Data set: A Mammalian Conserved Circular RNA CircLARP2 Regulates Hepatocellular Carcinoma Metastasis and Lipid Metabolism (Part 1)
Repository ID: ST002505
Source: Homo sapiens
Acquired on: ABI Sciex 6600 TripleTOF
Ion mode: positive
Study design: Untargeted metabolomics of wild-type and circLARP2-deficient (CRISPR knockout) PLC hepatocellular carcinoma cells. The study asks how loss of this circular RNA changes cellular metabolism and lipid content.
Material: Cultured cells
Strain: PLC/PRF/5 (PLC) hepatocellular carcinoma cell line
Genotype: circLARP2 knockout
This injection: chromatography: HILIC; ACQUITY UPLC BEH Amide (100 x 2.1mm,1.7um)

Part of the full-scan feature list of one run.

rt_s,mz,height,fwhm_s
346,462.080,7.6e3,12
346,356.117,6.1e3,5
346,330.137,4.5e3,5
346,317.107,4.1e3,7
346,597.148,4.0e3,7
346,286.988,2.3e3,5
347,321.043,9.1e3,10
347,295.126,7.7e3,4
347,317.111,3.9e3,5
347,737.186,3.0e3,5
347,471.080,2.7e3,8
347,433.124,2.5e3,7
347,627.270,2.4e3,6
347,455.107,1.9e4,8
347,314.069,1.4e4,7
347,464.106,8.4e3,5
347,596.143,6.0e3,8
347,375.234,5.7e3,7
347,501.149,4.8e3,8
347,299.169,4.6e3,14
347,510.146,3.6e3,5
347,663.340,3.1e3,5
347,442.123,2.8e3,6
347,605.145,2.4e3,5
347,301.085,2.3e3,5
348,375.229,6.3e3,5
348,360.111,4.1e3,7
348,152.068,3.3e3,7
348,407.161,3.3e3,4
348,279.105,2.5e3,5
348,420.144,2.5e3,7
349,432.059,1.9e4,4
349,573.100,1.8e4,4
349,151.047,1.6e4,7
349,219.070,1.3e4,7
349,441.060,6.6e3,4
349,582.097,6.5e3,4
349,714.136,6.3e3,4
349,322.966,5.2e3,4
349,559.050,4.5e3,3
349,98.984,4.4e3,4
349,235.045,3.7e3,7
349,189.003,3.2e3,7
349,369.112,3.1e3,5
349,700.089,3.0e3,3
349,855.175,2.6e3,3
349,123.054,2.4e3,15
350,213.063,7.5e3,8
350,112.074,6.4e3,6
350,476.227,5.3e3,4
350,345.138,5.0e3,9
350,288.117,3.5e3,8
350,217.115,3.2e3,7
350,330.042,2.9e3,5
350,641.359,2.6e3,6
350,448.033,2.6e3,4
350,176.110,2.6e3,7
350,285.011,2.6e3,4
351,185.102,9.1e3,5
351,920.475,5.9e3,5
351,246.108,5.5e3,6
351,70.065,5.4e3,10
351,230.122,2.9e3,24
351,349.077,2.7e3,8
351,482.720,2.6e3,7
351,82.052,2.3e3,8
351,898.489,6.9e3,4
351,307.098,4.7e3,5
351,306.073,4.5e3,7
351,347.093,3.1e3,13
351,985.522,2.9e3,5
352,76.039,1.6e4,8
352,402.082,8.4e3,7
352,288.201,5.7e3,10
352,116.069,4.7e3,10
352,261.041,4.0e3,12
352,336.064,3.6e3,4
352,776.415,3.1e3,4
352,358.055,3.0e3,6
352,195.976,2.7e3,11
352,460.739,2.4e3,5
352,205.065,2.3e3,16
352,283.024,2.3e3,12
353,399.142,1.7e4,14
353,138.066,8.6e3,6
353,274.091,5.1e3,4
353,258.107,2.7e3,9
353,182.080,2.2e3,23
354,157.060,1.4e4,15
354,90.054,1.4e4,6
354,206.054,5.2e3,10
354,72.044,3.2e3,6
354,468.125,3.0e3,5
354,396.182,2.5e3,5
354,130.085,2.5e3,6
354,110.070,1.1e4,10
354,256.093,8.2e3,8
354,111.054,5.1e3,16
354,436.228,4.5e3,7
354,327.087,3.9e3,4
354,250.092,3.5e3,18
354,160.107,3.5e3,5
354,318.125,3.3e3,7
354,240.093,2.8e3,5
354,609.165,2.7e3,4
354,299.100,2.6e3,4
355,231.144,5.8e3,6
355,435.232,3.3e3,9
355,263.072,3.2e3,10
355,384.087,3.2e3,5
355,257.122,2.8e3,6
355,186.074,2.4e3,9
355,178.057,2.2e3,17
356,381.077,1.3e4,5
356,471.203,8.0e3,7
356,194.101,4.1e3,13
356,241.115,3.8e3,4
356,1065.807,3.7e3,4
356,685.277,3.3e3,19
356,272.124,3.1e3,5
356,230.155,3.1e3,6
356,839.658,2.8e3,6
356,839.260,2.6e3,4
356,260.196,2.5e3,7
356,276.118,2.4e3,6
356,487.177,2.4e3,7
357,1048.824,1.8e4,4
357,1054.319,1.5e4,5
357,1048.575,9.0e3,5
357,1054.066,7.8e3,5
357,176.091,7.1e3,9
357,1059.813,5.7e3,5
357,72.080,4.7e3,18
357,843.854,4.7e3,4
357,120.003,4.1e3,13
357,844.056,3.8e3,6
357,263.075,3.7e3,9
357,1065.557,3.7e3,6
357,1059.562,3.7e3,4
357,839.456,3.1e3,4
357,843.657,3.0e3,4
357,227.137,3.0e3,7
357,630.354,2.8e3,5
357,316.221,2.8e3,6
357,255.086,2.6e3,5
357,200.101,2.3e3,6
358,351.185,1.8e4,8
358,239.110,4.5e3,6
358,266.075,4.4e3,4
359,244.095,7.9e3,5
359,547.169,3.5e3,3
359,467.221,2.6e3,5
359,86.059,1.5e4,6
359,811.387,6.5e3,5
359,487.213,3.2e3,4
359,256.091,3.0e3,4
359,196.072,3.0e3,5
359,384.147,2.9e3,5
359,789.404,2.9e3,6
359,582.268,2.6e3,24
359,366.140,2.6e3,6
359,359.200,2.6e3,5
359,68.049,2.4e3,7
359,827.362,2.3e3,5
359,222.096,2.3e3,5
360,274.186,9.4e3,6
360,328.112,7.1e3,6
360,69.033,7.0e3,5
360,385.253,6.7e3,9
360,120.101,2.7e3,15
360,366.134,2.5e3,6
361,173.091,8.1e3,6
361,258.109,1.6e4,4
361,581.285,3.7e3,8
361,329.181,3.6e3,5
361,104.107,2.3e3,6
362,280.090,1.0e4,5
362,296.064,8.4e3,5
362,166.053,7.7e3,10
362,428.202,7.0e3,4
362,450.182,5.5e3,4
362,375.231,3.3e3,10
362,397.162,2.9e3,10
362,220.100,2.4e3,13
362,204.008,2.4e3,5
363,188.032,1.1e4,10
364,188.036,9.0e3,6
364,232.168,1.3e4,26
364,130.049,7.1e3,10
364,169.058,3.0e3,10
365,145.669,7.5e3,5
365,60.080,5.0e3,5
365,98.973,2.4e3,11
366,169.056,3.7e3,8
366,168.098,2.6e3,5
366,83.910,5.8e3,171
366,389.212,3.5e3,8
366,432.096,2.4e3,5
366,291.226,2.3e3,3
367,247.165,6.6e3,6
367,432.132,2.3e3,5
368,416.161,3.7e3,5
368,355.152,3.5e3,20
368,192.075,3.9e3,7
368,446.266,3.7e3,6
368,227.100,3.4e3,3
368,385.215,3.4e3,5
368,291.049,3.3e3,3
368,542.321,3.0e3,6
368,298.095,3.0e3,20
368,85.909,2.4e3,122
369,381.077,1.7e4,3
369,407.132,1.1e4,3
369,399.140,8.2e3,7
369,367.120,4.5e3,3
369,147.075,3.0e3,10
369,128.952,2.5e3,15
369,250.095,2.3e3,5
370,124.086,1.9e4,5
370,301.083,1.6e4,5
370,217.153,1.2e4,5
370,118.085,9.0e3,4
370,150.057,8.3e3,5
370,1078.545,5.6e3,4
370,106.049,5.3e3,7
370,100.075,4.1e3,3
370,366.135,3.4e3,7
370,150.012,3.3e3,7
370,293.082,2.5e3,2
370,188.175,7.0e3,28
370,101.059,6.5e3,4
370,663.231,5.2e3,3
370,264.039,2.6e3,3
371,298.064,1.9e4,5
371,226.083,5.5e3,10
371,236.992,4.7e3,5
371,821.414,3.5e3,3
372,421.130,1.0e4,3
372,664.220,6.8e3,3
372,456.070,5.6e3,9
372,434.123,3.5e3,3
372,580.167,3.0e3,3
372,205.085,2.4e3,8
372,535.523,1.0e4,6
372,542.250,5.1e3,5
372,921.327,3.4e3,5
372,678.236,3.3e3,7
372,935.330,2.9e3,5
373,272.127,6.7e3,5
373,673.735,5.9e3,4
373,240.099,5.8e3,7
373,713.171,4.9e3,5
373,233.169,3.6e3,5
373,341.097,3.1e3,4
374,261.116,1.6e4,5
374,362.211,8.2e3,5
374,513.611,6.1e3,4
374,802.276,4.6e3,6
374,441.174,3.1e3,6
374,813.274,2.3e3,5
374,356.080,3.7e3,6
374,98.983,2.4e3,6
375,573.140,8.6e3,4
375,526.195,4.3e3,3
375,1029.414,3.8e3,3
375,1067.359,3.1e3,5
375,791.813,2.9e3,6
376,462.095,4.4e3,4
376,124.999,3.7e3,8
376,555.165,1.3e4,8
376,274.090,6.7e3,8
376,198.973,6.4e3,10
376,302.074,6.0e3,8
376,705.192,2.9e3,5
376,448.084,2.4e3,4
377,829.197,8.2e3,4
377,807.222,6.2e3,6
377,523.196,6.2e3,4
377,545.174,6.1e3,4
377,421.126,5.1e3,5
377,592.184,3.3e3,4
377,189.119,3.0e3,6
377,849.283,2.4e3,4
377,313.099,1.2e4,5
377,250.054,8.3e3,5
377,120.067,7.5e3,5
377,162.075,5.7e3,6
377,292.102,4.2e3,5
377,568.309,3.4e3,4
377,691.226,2.5e3,6
377,622.165,2.4e3,4
378,550.118,7.4e3,3
378,563.188,4.7e3,8
378,310.111,4.5e3,4
378,293.018,4.1e3,5
378,288.229,3.7e3,6
378,278.104,3.7e3,6
378,572.101,3.6e3,4
378,98.977,3.4e3,5
378,287.009,3.4e3,5
378,227.046,3.3e3,5
378,361.084,3.0e3,3
378,595.151,2.4e3,4
379,401.214,6.1e3,5
379,611.176,3.5e3,7
379,632.149,3.4e3,4
379,634.168,2.9e3,3
379,429.238,2.9e3,4
379,295.148,2.5e3,6
379,724.231,5.7e3,3
379,261.143,5.2e3,3
379,182.080,5.1e3,7
379,434.126,4.8e3,8
379,265.110,4.2e3,14
379,168.076,2.5e3,13
379,270.116,2.5e3,5
379,247.166,2.4e3,7
379,432.217,2.3e3,3
380,333.103,8.0e3,6
380,434.119,5.7e3,5
380,459.276,3.2e3,3
380,658.342,3.0e3,4
380,802.077,2.9e3,5
380,205.084,2.4e3,7
380,646.333,2.3e3,8
381,483.106,1.9e4,4
381,375.196,1.1e4,5
381,477.165,1.0e4,6
381,341.099,6.7e3,5
381,279.225,6.3e3,13
381,162.112,3.6e3,19
381,824.721,3.3e3,3
381,471.157,2.9e3,4
381,244.127,8.9e3,5
381,457.139,8.5e3,5
381,176.102,4.7e3,10
381,125.088,4.7e3,8
381,371.194,4.6e3,4
381,262.126,4.5e3,5
381,248.066,4.0e3,5
381,227.112,3.9e3,9
381,824.054,3.3e3,3
381,407.110,3.2e3,3
381,363.080,2.8e3,6
381,669.344,2.8e3,3
381,81.912,2.4e3,9
382,159.077,9.2e3,8
382,269.109,7.4e3,8
382,338.097,5.5e3,5
382,406.130,4.6e3,6
382,341.103,4.4e3,5
382,214.055,4.2e3,8
382,70.065,2.6e3,24
382,199.091,2.5e3,5
382,582.269,2.4e3,5
383,192.074,1.6e4,5
383,383.112,1.5e4,4
383,157.060,8.5e3,10
383,72.080,5.9e3,56
383,293.082,4.8e3,3
383,179.058,4.5e3,8
383,220.066,4.5e3,4
383,109.075,4.0e3,16
383,370.069,3.5e3,4
383,264.090,3.2e3,7
383,118.085,3.1e3,22
383,200.038,3.0e3,3
383,480.256,2.5e3,9
383,533.101,1.2e4,4
383,389.044,9.4e3,4
383,403.060,5.6e3,4
383,674.109,3.5e3,3
383,206.056,2.7e3,9
384,276.000,1.2e4,5
384,754.160,1.1e4,5
384,991.202,6.3e3,4
384,446.268,6.2e3,6
384,188.033,5.1e3,6
384,626.080,3.5e3,7
384,291.975,3.0e3,9
384,770.136,3.0e3,6
384,349.147,3.0e3,7
384,371.236,2.8e3,9
384,475.284,2.4e3,4
384,1155.793,2.2e3,4
385,343.159,1.5e4,6
385,495.144,3.2e3,4
385,250.093,2.6e3,14
385,742.080,2.6e3,4
385,723.106,2.5e3,4
385,731.093,2.5e3,3
385,252.093,2.4e3,4
386,475.080,1.6e4,4
386,431.118,1.5e4,4
386,513.036,1.5e4,4
386,453.098,1.0e4,4
386,965.117,1.0e4,4
386,712.116,9.0e3,4
386,949.148,6.4e3,4
386,728.087,5.2e3,4
